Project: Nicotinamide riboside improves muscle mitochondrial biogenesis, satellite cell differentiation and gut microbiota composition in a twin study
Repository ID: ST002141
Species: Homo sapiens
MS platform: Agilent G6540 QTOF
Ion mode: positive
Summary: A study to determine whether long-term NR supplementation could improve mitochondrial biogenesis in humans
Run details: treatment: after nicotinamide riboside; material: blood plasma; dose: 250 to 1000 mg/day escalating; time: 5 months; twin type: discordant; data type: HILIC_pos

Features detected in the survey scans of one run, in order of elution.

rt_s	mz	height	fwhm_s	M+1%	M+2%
673	462.320	5.5e2	18	-	-
673	243.134	5.4e2	7	-	-
673	716.548	5.0e2	21	-	-
673	300.224	4.7e2	12	-	-
673	164.143	4.3e2	23	-	-
673	138.102	4.0e2	5	-	-
674	363.311	9.5e2	11	-	-
674	379.319	5.5e2	11	-	-
674	410.347	5.4e2	7	-	-
674	272.223	3.9e2	4	-	-
674	199.181	3.9e2	4	-	-
675	498.403	6.7e2	16	-	-
675	243.206	9.0e2	19	-	-
675	112.039	7.3e2	7	-	-
675	392.289	6.2e2	15	-	-
675	711.208	4.4e2	16	-	-
675	170.153	3.8e2	4	-	-
676	214.180	7.8e2	41	-	-
676	234.098	6.5e2	4	-	-
676	334.309	5.0e2	4	-	-
676	142.095	3.6e2	9	-	-
676	181.170	6.9e2	9	-	-
676	372.275	6.1e2	9	-	-
676	760.579	4.3e2	24	-	-
676	732.549	3.9e2	9	-	-
677	542.430	3.9e2	9	-	-
678	406.202	3.9e2	20	-	-
678	159.157	1.2e3	5	-	-
678	645.494	6.3e2	13	-	-
678	408.327	5.5e2	5	-	-
678	235.134	5.2e2	12	-	-
678	388.253	5.2e2	9	-	-
678	294.252	4.4e2	7	-	-
678	152.100	4.1e2	13	-	-
679	758.568	7.2e2	14	46	-
679	344.226	6.0e2	6	-	-
679	208.135	3.7e2	6	-	-
679	312.163	5.3e2	6	-	-
679	528.432	4.3e2	28	-	-
679	352.315	4.1e2	10	-	-
679	784.580	3.8e2	11	-	-
680	672.526	6.4e2	32	-	-
680	410.345	5.4e2	2	-	-
680	440.354	4.3e2	4	-	-
680	295.228	4.1e2	6	-	-
681	429.340	5.7e2	45	-	-
681	629.501	4.8e2	25	-	-
681	325.202	7.2e2	6	-	-
681	153.138	6.3e2	10	-	-
681	347.316	5.9e2	11	-	-
681	498.411	4.8e2	4	-	-
681	167.154	4.3e2	6	-	-
681	782.566	3.8e2	26	-	-
682	218.078	8.0e2	10	-	-
682	364.308	6.9e2	7	-	-
682	352.323	5.3e2	5	-	-
683	316.321	9.9e2	16	-	-
683	133.077	6.6e2	13	-	-
683	171.150	4.9e2	10	-	-
683	300.202	6.9e2	20	-	-
683	92.933	5.8e2	6	-	-
683	356.317	5.4e2	20	-	-
683	484.344	4.4e2	6	-	-
684	111.056	7.2e2	5	-	-
684	354.334	6.9e2	7	-	-
684	462.325	6.5e2	4	-	-
684	344.232	4.9e2	5	-	-
684	228.134	4.6e2	6	-	-
684	178.122	4.3e2	9	-	-
684	245.115	4.2e2	6	-	-
684	172.096	4.1e2	7	-	-
684	179.124	3.7e2	4	-	-
684	311.188	3.8e2	9	-	-
685	319.284	7.5e2	20	-	-
685	149.069	4.0e2	10	-	-
686	378.325	9.8e2	79	-	-
686	288.253	6.2e2	17	-	-
686	334.312	5.4e2	8	-	-
686	196.127	4.6e2	13	-	-
686	110.060	4.5e2	22	-	-
686	226.180	2.2e3	50	-	-
686	381.340	9.2e2	47	-	-
686	256.263	8.5e2	52	-	-
686	369.347	5.5e2	20	-	-
686	172.134	4.9e2	13	-	-
686	732.542	3.8e2	7	-	-
687	114.055	8.6e2	7	-	-
687	337.328	6.8e2	4	-	-
687	216.159	5.0e2	7	-	-
687	107.070	3.9e2	10	-	-
687	199.130	1.3e3	20	-	-
687	235.131	5.2e2	8	-	-
687	125.071	5.0e2	15	-	-
687	294.206	4.6e2	13	-	-
687	174.127	4.0e2	10	-	-
687	470.392	3.9e2	6	-	-
688	347.316	7.2e2	3	-	-
688	344.228	4.5e2	7	-	-
688	323.289	3.8e2	5	-	-
688	312.164	3.8e2	12	-	-
689	243.134	1.2e3	4	-	-
689	172.169	6.8e2	6	-	-
689	241.179	5.7e2	4	-	-
689	226.125	5.1e2	2	-	-
689	124.039	5.0e2	15	-	-
689	440.357	4.3e2	4	-	-
689	309.297	8.5e2	20	-	-
689	585.476	7.5e2	46	-	-
689	547.399	6.3e2	12	-	-
689	89.060	5.9e2	26	-	-
689	396.357	4.6e2	27	-	-
689	572.458	4.4e2	24	-	-
689	542.435	4.2e2	14	-	-
690	239.150	1.0e3	16	-	-
690	392.289	5.6e2	8	-	-
690	396.330	5.2e2	15	-	-
690	224.128	7.8e2	12	-	-
690	244.264	4.5e2	11	-	-
690	240.201	4.4e2	6	-	-
690	245.195	4.3e2	6	-	-
691	176.143	7.3e2	6	-	-
691	206.191	6.5e2	6	-	-
691	365.345	6.2e2	25	-	-
691	255.207	3.7e2	6	-	-
692	170.153	5.5e2	5	-	-
692	394.314	4.7e2	5	-	-
692	270.282	4.0e2	5	-	-
692	498.425	4.0e2	4	-	-
692	703.535	3.8e2	10	-	-
692	337.324	9.1e2	28	-	-
692	484.403	5.7e2	4	-	-
692	572.453	5.2e2	7	-	-
692	169.086	5.1e2	19	-	-
693	227.170	1.7e3	6	-	-
693	152.118	8.4e2	7	-	-
693	195.185	7.2e2	21	-	-
693	111.055	5.9e2	11	-	-
693	107.069	5.2e2	5	-	-
694	139.050	8.3e2	69	-	-
694	601.472	8.2e2	10	-	-
694	440.383	6.4e2	12	-	-
694	181.169	5.0e2	6	-	-
694	732.544	4.4e2	7	-	-
694	294.253	4.3e2	16	-	-
694	645.497	4.3e2	20	-	-
694	157.170	6.5e2	16	-	-
694	230.178	4.8e2	4	-	-
694	208.133	4.2e2	9	-	-
694	198.158	4.1e2	5	-	-
695	245.192	7.3e2	5	-	-
695	272.258	5.4e2	12	-	-
695	454.374	5.4e2	10	-	-
695	283.175	5.3e2	26	-	-
695	452.356	5.2e2	3	-	-
695	343.294	5.2e2	12	-	-
695	421.354	4.2e2	6	-	-
695	426.372	4.5e2	4	-	-
695	318.024	4.3e2	12	-	-
695	169.129	4.0e2	5	-	-
695	410.343	4.0e2	4	-	-
696	138.054	4.4e2	6	-	-
696	252.207	4.4e2	9	-	-
697	372.274	8.4e2	13	-	-
697	337.327	8.3e2	12	-	-
697	394.166	8.2e2	18	-	-
697	167.155	5.5e2	4	-	-
697	234.101	4.5e2	5	-	-
697	200.199	4.4e2	6	-	-
697	289.292	6.7e2	13	-	-
697	124.040	6.3e2	5	-	-
697	352.317	5.7e2	7	-	-
697	400.306	5.0e2	5	-	-
697	453.346	5.0e2	19	-	-
697	144.138	4.8e2	20	-	-
698	208.169	6.0e2	15	-	-
698	223.988	4.9e2	11	-	-
698	169.131	4.0e2	6	-	-
698	111.091	5.8e2	15	-	-
698	172.098	5.4e2	35	-	-
698	542.423	5.4e2	6	-	-
698	422.345	4.2e2	12	-	-
698	367.373	3.8e2	11	-	-
699	290.285	5.9e2	13	-	-
699	356.076	5.5e2	14	-	-
699	227.211	5.3e2	7	-	-
699	334.310	4.7e2	4	-	-
699	408.331	4.5e2	9	-	-
700	528.437	6.6e2	10	-	-
700	394.314	5.8e2	4	-	-
700	145.076	5.6e2	13	-	-
700	343.297	5.2e2	7	-	-
700	209.157	4.8e2	9	-	-
700	197.128	3.8e2	3	-	-
700	266.223	8.3e2	24	-	-
700	601.470	7.1e2	25	-	-
700	352.322	5.1e2	9	-	-
700	250.181	4.3e2	8	-	-
700	225.124	4.0e2	5	-	-
701	364.307	8.3e2	14	-	-
701	123.055	4.1e2	13	-	-
701	239.149	1.3e3	30	-	-
701	243.209	8.2e2	10	-	-
701	209.164	6.7e2	6	-	-
701	311.185	5.5e2	15	-	-
701	294.250	5.2e2	8	-	-
701	133.076	4.7e2	9	-	-
701	147.091	4.7e2	11	-	-
701	283.282	3.7e2	7	-	-
702	394.163	8.5e2	10	-	-
702	213.195	6.6e2	9	-	-
702	214.183	6.3e2	6	-	-
702	171.148	5.1e2	5	-	-
702	280.240	4.4e2	4	-	-
702	563.467	4.2e2	17	-	-
703	137.071	9.2e2	10	-	-
703	218.077	7.0e2	7	-	-
703	688.520	6.3e2	8	-	-
703	251.156	5.9e2	41	-	-
703	572.456	5.3e2	5	-	-
703	484.406	4.7e2	16	-	-
703	147.055	3.7e2	7	-	-
704	300.202	6.1e2	12	-	-
704	454.371	5.0e2	3	-	-
704	344.226	4.0e2	10	-	-
704	185.164	3.7e2	6	-	-
705	251.186	8.5e2	12	-	-
705	349.293	4.5e2	21	-	-
705	222.113	4.1e2	7	-	-
705	298.047	3.7e2	7	-	-
705	164.142	6.4e2	6	-	-
705	711.210	5.2e2	43	-	-
705	89.060	5.1e2	30	-	-
706	208.134	4.8e2	17	-	-
706	230.176	4.8e2	4	-	-
706	308.268	4.5e2	5	-	-
706	255.204	4.4e2	9	-	-
706	406.202	4.0e2	25	-	-
706	138.101	6.2e2	29	-	-
706	199.179	5.2e2	15	-	-
706	422.348	4.8e2	11	-	-
706	437.370	4.5e2	15	-	-
707	257.223	9.1e2	31	-	-
707	337.325	8.3e2	12	-	-
707	200.166	7.3e2	3	-	-
707	245.194	6.1e2	13	-	-
707	225.124	4.8e2	8	-	-
708	716.545	5.1e2	6	-	-
708	272.257	4.2e2	6	-	-
708	300.222	3.8e2	5	-	-
708	305.270	5.3e2	2	-	-
708	392.286	5.0e2	8	-	-
708	496.335	4.6e2	7	-	-
708	125.070	4.4e2	9	-	-
709	242.221	9.8e2	18	-	-
709	365.345	6.9e2	23	-	-
709	267.170	4.1e2	11	-	-
709	383.399	5.5e2	29	-	-
709	149.023	5.0e2	34	-	-
709	74.096	3.7e2	10	-	-
709	703.542	3.7e2	8	-	-
710	354.336	7.1e2	16	-	-
710	213.145	6.5e2	4	-	-
710	629.502	4.4e2	4	-	-
710	197.081	4.3e2	6	-	-
710	408.332	3.8e2	6	-	-
711	429.335	4.9e2	5	-	-
711	392.343	4.4e2	18	-	-
711	358.366	4.3e2	5	-	-
711	227.173	1.9e3	50	-	-
711	171.150	7.4e2	15	-	-
711	208.171	6.2e2	10	-	-
711	422.350	5.9e2	20	-	-
711	283.178	5.8e2	5	-	-
712	237.232	8.4e2	18	-	-
712	184.145	4.7e2	4	-	-
712	343.295	4.0e2	7	-	-
712	288.252	3.8e2	12	-	-
712	440.384	6.8e2	12	-	-
712	169.086	5.3e2	5	-	-
712	542.431	4.8e2	7	-	-
712	147.056	4.5e2	6	-	-
712	183.105	4.2e2	11	-	-
712	318.314	3.7e2	13	-	-
713	155.118	8.6e2	3	-	-
713	312.160	5.7e2	10	-	-
713	388.255	5.0e2	20	-	-
713	563.466	4.4e2	9	-	-
713	235.132	4.1e2	24	-	-
714	242.223	9.4e2	9	-	-
714	133.077	6.2e2	27	-	-
714	213.196	6.1e2	15	-	-
714	256.227	5.8e2	15	-	-
714	123.055	5.3e2	12	-	-
714	116.070	3.8e2	7	-	-
714	181.170	4.8e2	15	-	-
714	463.321	4.0e2	3	-	-
715	197.129	5.6e2	5	-	-
715	279.158	5.6e2	30	-	-
715	679.508	4.6e2	13	-	-
715	185.164	4.2e2	4	-	-
715	183.147	4.2e2	5	-	-
715	204.139	3.8e2	6	-	-
716	209.164	7.3e2	7	-	-
716	225.157	4.6e2	7	-	-
716	144.137	4.4e2	12	-	-
716	198.184	4.3e2	9	-	-
716	114.056	1.2e3	13	-	-
716	334.308	8.5e2	58	-	-
716	305.269	5.6e2	4	-	-
716	319.282	5.4e2	7	-	-
716	297.240	4.9e2	8	-	-
716	408.331	4.7e2	5	-	-
716	121.088	3.7e2	3	-	-
717	92.933	5.8e2	12	-	-
717	279.161	5.4e2	10	-	-
717	396.352	4.6e2	6	-	-
717	703.541	4.2e2	16	-	-
717	340.279	3.7e2	10	-	-
717	306.278	6.0e2	4	-	-
717	169.133	5.7e2	7	-	-
717	318.025	4.5e2	11	-	-
717	520.339	4.3e2	6	-	-
718	716.550	4.6e2	14	-	-
719	164.143	6.5e2	7	-	-
719	137.070	5.8e2	6	-	-
719	392.340	4.7e2	6	-	-
719	566.570	4.6e2	13	-	-
719	346.134	4.0e2	10	-	-
719	208.166	3.9e2	6	-	-
719	227.174	1.9e3	16	-	-
719	114.064	7.6e2	7	-	-
719	210.160	5.7e2	7	-	-
719	344.229	4.6e2	14	-	-
719	127.086	4.2e2	13	-	-
719	240.195	3.9e2	4	-	-
719	421.353	3.9e2	8	-	-
719	397.341	3.7e2	7	-	-
720	157.132	8.4e2	6	-	-
720	197.126	5.0e2	4	-	-
720	167.154	4.8e2	21	-	-
720	356.316	4.6e2	14	-	-
720	383.398	4.3e2	6	-	-
721	498.403	6.3e2	8	-	-
721	454.375	5.3e2	14	-	-
721	572.458	5.0e2	15	-	-
721	283.175	4.6e2	5	-	-
721	708.508	3.9e2	15	69	-
722	227.170	1.7e3	9	-	-
722	372.347	7.7e2	9	-	-
722	226.122	5.9e2	6	-	-
722	392.287	5.7e2	7	-	-
722	152.100	5.1e2	12	-	-
722	289.293	6.1e2	9	-	-
722	309.300	5.9e2	6	-	-
722	542.431	5.1e2	6	-	-
722	396.358	5.0e2	26	-	-
722	174.126	3.7e2	11	-	-
723	325.201	8.1e2	12	-	-
723	245.194	6.0e2	7	-	-
723	128.107	5.4e2	13	-	-
723	410.348	4.5e2	24	-	-
723	107.070	3.9e2	13	-	-
723	256.175	5.7e2	6	-	-
723	306.277	4.4e2	10	-	-
723	147.055	3.7e2	8	-	-
724	213.198	5.2e2	4	-	-
724	356.076	4.5e2	4	-	-
725	172.169	8.5e2	5	-	-
725	440.382	6.7e2	13	-	-
725	178.123	5.7e2	5	-	-
725	156.138	5.7e2	7	-	-
725	272.258	5.5e2	14	-	-
725	256.227	4.9e2	10	-	-
725	240.199	4.3e2	9	-	-
725	453.344	4.1e2	12	-	-
725	280.261	3.7e2	6	-	-
725	151.131	5.2e2	9	-	-
725	359.099	4.9e2	9	-	-
726	496.341	7.1e2	17	-	-
726	150.076	5.1e2	5	-	-
727	312.160	8.8e2	6	-	-
727	563.468	4.1e2	4	-	-
727	508.544	4.0e2	15	-	-
727	283.176	5.2e2	6	-	-
727	209.160	5.0e2	7	-	-
727	294.254	4.8e2	5	-	-
727	211.142	4.8e2	6	-	-
728	223.988	7.2e2	9	-	-
728	410.347	6.9e2	2	-	-
728	144.138	5.3e2	8	-	-
728	429.339	6.6e2	16	-	-
728	394.318	6.1e2	9	-	-
728	92.933	5.7e2	16	-	-
728	279.160	5.1e2	12	-	-
728	153.103	4.0e2	10	-	-
728	346.131	3.7e2	10	-	-
729	309.298	8.0e2	37	-	-
729	288.252	5.9e2	10	-	-
729	116.070	5.8e2	7	-	-
729	224.129	5.7e2	10	-	-
